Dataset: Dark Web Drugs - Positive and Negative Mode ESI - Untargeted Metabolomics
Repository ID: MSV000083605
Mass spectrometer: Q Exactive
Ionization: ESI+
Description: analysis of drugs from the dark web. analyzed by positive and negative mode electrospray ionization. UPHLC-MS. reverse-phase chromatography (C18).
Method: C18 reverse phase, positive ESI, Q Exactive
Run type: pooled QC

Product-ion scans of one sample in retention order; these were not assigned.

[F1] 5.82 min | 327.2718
327.272:29 310.310:11 118.031:5 95.016:100 89.060:7 77.006:16

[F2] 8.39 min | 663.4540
607.393:25 551.330:40 495.334:4 495.266:100 439.204:62 383.140:50 327.078:26 151.981:6 88.971:5 67.947:4 57.070:24

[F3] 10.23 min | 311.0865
311.086:11 270.153:3 270.060:100 269.149:5 247.042:3 242.847:4 231.012:9 230.018:11 229.033:12 212.006:3 206.017:5 184.889:24 90.977:8

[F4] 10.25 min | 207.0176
184.001:13 165.991:8 156.991:5 133.974:35 116.972:5 115.964:100
